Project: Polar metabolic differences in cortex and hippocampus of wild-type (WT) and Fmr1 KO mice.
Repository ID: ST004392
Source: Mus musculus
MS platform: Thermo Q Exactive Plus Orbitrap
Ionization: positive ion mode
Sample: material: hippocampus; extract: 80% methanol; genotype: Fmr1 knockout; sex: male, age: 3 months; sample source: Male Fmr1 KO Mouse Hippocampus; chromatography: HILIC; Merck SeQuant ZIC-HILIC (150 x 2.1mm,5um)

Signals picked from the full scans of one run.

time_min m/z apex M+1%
13.25 238.115 9.6e4 -
13.25 811.017 9.2e4 -
13.27 175.111 3.0e5 -
13.27 175.125 2.1e5 -
13.27 175.143 8.4e4 -
13.29 884.630 3.3e5 -
13.29 184.073 7.5e4 -
13.32 175.129 1.5e5 -
13.32 840.298 1.2e5 -
13.32 122.076 7.8e4 -
13.34 988.348 2.8e5 -
13.34 932.885 1.5e5 -
13.34 933.003 1.3e5 -
13.34 931.161 6.8e4 -
13.37 746.475 1.2e5 -
13.37 260.172 1.0e5 -
13.37 737.999 9.4e4 -
13.37 693.716 8.7e4 -
13.37 279.101 6.0e4 -
13.37 199.170 5.9e4 -
13.39 757.014 1.3e5 -
13.39 116.062 5.0e4 -
13.42 933.053 7.3e4 -
13.42 330.073 6.9e4 -
13.44 840.651 1.3e5 -
13.44 115.095 5.4e4 -
13.44 123.081 4.8e4 -
13.46 933.497 1.7e5 -
13.46 143.154 5.4e4 -
13.49 884.525 2.8e5 -
13.49 987.702 8.6e4 -
13.49 931.223 8.1e4 -
13.49 286.237 5.9e4 -
13.51 114.055 5.9e4 -
13.56 932.828 1.0e5 -
13.59 738.139 1.0e5 -
13.59 934.220 9.4e4 -
13.61 709.703 8.8e4 -
13.61 158.083 8.3e4 -
13.61 161.980 4.7e4 -
13.63 988.996 1.6e5 -
13.63 988.290 1.5e5 -
13.63 709.889 7.7e4 -
13.66 884.998 1.4e5 -
13.66 691.943 6.7e4 -
13.66 932.717 6.5e4 -
13.68 884.471 1.7e5 -
13.68 989.116 1.0e5 -
13.71 80.050 5.9e4 -
13.71 214.099 5.4e4 -
13.71 274.092 4.9e4 -
13.76 152.057 5.7e4 -
13.78 160.170 4.4e4 -
13.80 232.169 4.8e4 -
13.83 987.701 1.1e5 -
13.83 709.641 9.5e4 -
13.83 193.134 6.2e4 -
13.83 83.050 4.7e4 -
13.85 987.877 1.2e5 -
13.85 737.938 6.0e4 -
13.88 840.600 1.2e5 -
13.88 840.650 1.2e5 -
13.88 840.399 1.1e5 -
13.90 85.076 4.6e4 -
13.93 933.442 1.3e5 -
13.95 127.087 4.8e4 -
13.95 102.055 4.1e4 -
13.97 813.078 1.1e5 -
13.97 840.301 7.5e4 -
13.97 279.101 5.3e4 -
14.00 813.341 1.0e5 -
14.00 810.872 1.0e5 -
14.00 709.887 6.7e4 -
14.00 115.095 5.6e4 -
14.00 123.081 5.1e4 -
14.00 219.174 4.7e4 -
14.02 812.209 2.2e5 -
14.02 716.714 1.8e5 -
14.02 762.634 1.1e5 -
14.02 760.320 1.1e5 -
14.02 172.133 4.8e4 -
14.02 172.112 4.6e4 -
14.05 716.539 1.6e5 -
14.05 810.805 1.1e5 -
14.05 869.724 9.3e4 -
14.05 760.506 8.2e4 -
14.05 314.269 4.5e4 -
14.07 811.942 3.5e5 28
14.07 761.508 3.5e5 29
14.07 716.655 2.9e5 -
14.07 761.570 2.3e5 67
14.07 716.480 2.0e5 -
14.07 870.008 1.7e5 -
14.07 716.362 1.6e5 -
14.07 811.743 1.5e5 208
14.07 716.420 1.2e5 -
14.07 764.262 1.1e5 -
14.07 811.007 1.1e5 -
14.07 932.833 7.9e4 -
14.10 761.446 3.7e5 -
14.10 761.321 3.4e5 -
14.10 811.810 1.9e5 118
14.10 869.936 1.8e5 -
14.10 869.793 1.5e5 -
14.12 761.384 4.7e5 -
14.12 761.259 4.1e5 -
14.12 761.134 3.7e5 -
14.12 812.009 3.2e5 47
14.12 811.875 2.5e5 -
14.12 716.597 2.0e5 -
14.12 812.342 1.4e5 -
14.12 813.276 1.4e5 53
14.12 676.842 1.3e5 -
14.12 870.152 1.2e5 -
14.12 212.085 4.7e4 -
14.15 761.196 3.6e5 36
14.15 814.213 7.6e4 -
14.17 762.323 1.9e5 -
14.17 812.275 1.5e5 -
14.17 932.778 1.5e5 -
14.17 813.209 1.5e5 74
14.17 761.071 1.5e5 -
14.17 813.143 1.4e5 -
14.17 761.696 1.1e5 121
14.17 676.786 1.0e5 -
14.19 869.864 1.6e5 -
14.19 761.635 1.5e5 -
14.19 815.080 7.4e4 -
14.22 125.107 5.4e4 -
14.22 134.118 4.5e4 -
14.24 762.447 1.5e5 -
14.24 871.081 8.4e4 -
14.24 813.340 7.3e4 -
14.24 719.125 5.5e4 -
14.27 709.890 7.2e4 -
14.27 202.217 4.3e4 -
14.29 314.269 5.5e4 -
14.29 212.164 5.4e4 -
14.32 85.077 5.4e4 -
14.32 175.131 4.7e4 -
14.34 988.525 3.2e5 -
14.34 139.050 5.4e4 -
14.34 184.073 5.0e4 -
14.34 739.800 4.8e4 -
14.34 172.097 4.2e4 -
14.39 716.773 1.3e5 -
14.41 215.154 4.3e5 13
14.41 933.498 1.8e5 -
14.41 840.649 1.0e5 -
14.41 159.075 6.5e4 -
14.44 102.055 4.8e4 -
14.49 186.114 5.3e4 -
14.49 112.051 5.2e4 -
14.51 112.095 6.0e4 -
14.51 124.076 4.5e4 -
14.54 988.878 1.3e5 -
14.54 172.112 4.9e4 -
14.54 137.046 4.3e4 -
14.56 163.075 5.7e4 -
14.58 884.367 1.1e5 -
14.58 109.076 5.3e4 -
14.61 884.734 2.5e5 -
14.61 212.106 5.0e4 -
14.63 118.091 5.3e4 -
14.63 170.118 4.6e4 -
14.63 297.242 3.9e4 -
14.66 255.232 3.9e4 -
14.68 188.130 5.0e4 -
14.68 122.071 3.8e4 -
14.71 884.524 1.4e5 -
14.71 840.449 1.2e5 -
14.71 932.996 7.1e4 -
14.71 75.056 4.2e4 -
14.71 144.102 3.5e4 -
14.73 933.439 8.4e4 -
14.75 884.472 9.2e4 -
14.75 106.087 4.5e4 -
14.75 219.174 4.3e4 -
14.78 933.662 2.8e5 -
14.78 111.117 3.9e4 -
14.80 756.947 8.7e4 -
14.83 187.096 4.2e4 -
14.83 118.083 4.1e4 -
14.88 934.219 6.6e4 -
14.88 105.070 5.6e4 -
14.95 162.929 5.4e4 -
14.95 85.077 4.7e4 -
14.95 107.086 3.9e4 -
14.95 177.958 3.5e4 -
14.97 934.162 9.2e4 -
14.97 840.397 7.2e4 -
14.97 99.092 5.3e4 -
14.97 170.118 5.2e4 -
14.97 297.242 3.7e4 -
15.00 166.123 5.3e4 -
15.00 184.073 4.7e4 -
15.02 288.955 4.5e4 -
15.02 155.982 4.5e4 -
15.02 139.075 4.4e4 -
15.02 253.216 4.2e4 -
15.02 143.154 4.2e4 -
15.05 988.349 1.2e5 -
15.05 212.164 4.0e4 -
15.05 136.112 3.5e4 -
15.07 883.843 5.4e4 -
15.07 122.071 4.5e4 -
15.10 884.787 1.5e5 -
15.10 989.114 6.4e4 -
15.10 240.142 5.0e4 -
15.10 75.056 4.5e4 -
15.10 112.051 4.4e4 -
15.10 175.131 4.1e4 -
15.12 933.998 2.4e5 -
15.12 218.211 4.8e4 -
15.14 241.180 5.3e4 -
15.14 120.081 5.2e4 -
15.14 118.091 5.1e4 -
15.14 79.022 4.6e4 -
15.14 123.117 4.1e4 -
15.17 169.134 4.5e4 -
15.17 140.011 4.0e4 -
15.17 148.060 3.5e4 -
15.19 186.185 3.7e4 -
15.22 884.893 1.5e5 -
15.22 761.258 7.0e4 -
15.22 761.321 6.8e4 -
15.27 152.107 5.4e4 -
15.29 988.996 8.5e4 -
15.29 111.117 4.7e4 -
15.29 180.138 4.5e4 -
15.29 202.922 4.0e4 -
15.31 884.945 1.9e5 -
15.31 884.841 1.3e5 -
15.31 932.828 6.6e4 -
15.31 98.060 3.5e4 -
15.34 104.107 4.3e5 -
15.34 243.186 1.0e5 -
15.34 186.114 8.8e4 -
15.34 159.075 8.7e4 -
15.34 99.092 8.1e4 -
15.34 85.077 6.9e4 -
15.34 840.649 5.9e4 -
15.34 101.108 5.8e4 -
15.34 251.200 4.8e4 -
15.34 73.077 4.4e4 -
15.34 152.057 3.7e4 -
15.36 934.162 9.7e4 -
15.36 934.107 8.9e4 -
15.36 107.086 3.5e4 -
15.39 118.091 5.1e4 -
15.39 112.076 4.0e4 -
15.41 212.106 4.7e4 -
15.44 989.053 1.0e5 -
15.46 884.577 1.6e5 -
15.49 98.072 4.5e4 -
15.51 96.958 5.4e4 -
15.51 154.948 4.1e4 -
15.51 98.060 3.9e4 -
15.51 123.117 3.6e4 -
15.53 122.071 4.3e4 -
15.53 180.102 4.0e4 -
15.53 154.123 3.9e4 -
15.56 164.128 4.3e4 -
15.58 187.096 4.7e4 -
15.58 198.185 3.9e4 -
15.61 988.760 2.0e5 -
15.61 243.185 5.9e4 -
15.61 186.114 5.4e4 -
15.61 216.157 5.0e4 -
15.61 101.116 4.9e4 -
15.61 155.990 3.5e4 -
15.63 932.775 9.2e4 -
15.63 153.091 4.2e4 -
15.63 193.095 3.8e4 -
15.66 840.398 6.7e4 -
15.66 139.050 4.6e4 -
15.68 134.118 5.0e4 -
15.68 297.242 4.3e4 -
15.70 988.997 6.6e4 -
15.70 118.091 5.1e4 -
15.70 156.050 4.2e4 -
15.70 133.086 3.5e4 -
15.78 212.164 5.1e4 -
15.78 137.046 4.7e4 -
15.80 112.051 5.1e4 -
15.80 313.176 4.5e4 -
15.80 271.226 4.3e4 -
15.80 139.075 4.0e4 -
15.83 840.699 8.7e4 -
15.83 840.549 7.9e4 -
15.83 989.057 6.5e4 -
15.85 111.117 4.6e4 -
15.88 988.350 9.2e4 -
15.88 216.157 6.4e4 -
15.88 159.075 4.9e4 -
15.90 109.076 4.8e4 -
15.90 143.154 4.0e4 -
15.90 249.185 3.7e4 -
15.92 988.997 5.8e4 -
15.95 988.408 1.7e5 -
15.95 988.937 1.2e5 -
15.97 884.469 8.3e4 -
15.97 288.196 5.1e4 -
15.97 157.134 4.2e4 -
15.97 142.159 4.1e4 -
15.97 154.123 4.0e4 -
15.97 154.086 3.4e4 -
16.00 99.092 4.6e4 -
16.00 155.982 4.5e4 -
16.00 126.055 3.6e4 -
16.02 884.629 1.8e5 -
16.02 140.011 3.3e4 -
16.09 840.647 1.2e5 -
16.09 182.009 3.8e4 -
16.12 166.123 3.7e4 -
16.12 536.165 3.6e4 -
16.14 164.115 4.2e4 -
16.19 164.128 4.7e4 -
16.19 109.076 4.6e4 -
16.19 136.076 4.2e4 -
16.19 169.086 3.5e4 -
16.22 155.107 4.0e4 -
16.22 133.086 3.9e4 -
16.22 172.146 3.6e4 -
16.24 169.134 4.2e4 -
16.24 313.176 3.6e4 -
16.31 138.055 4.5e4 -
16.31 126.091 3.9e4 -
16.34 988.996 4.4e4 -
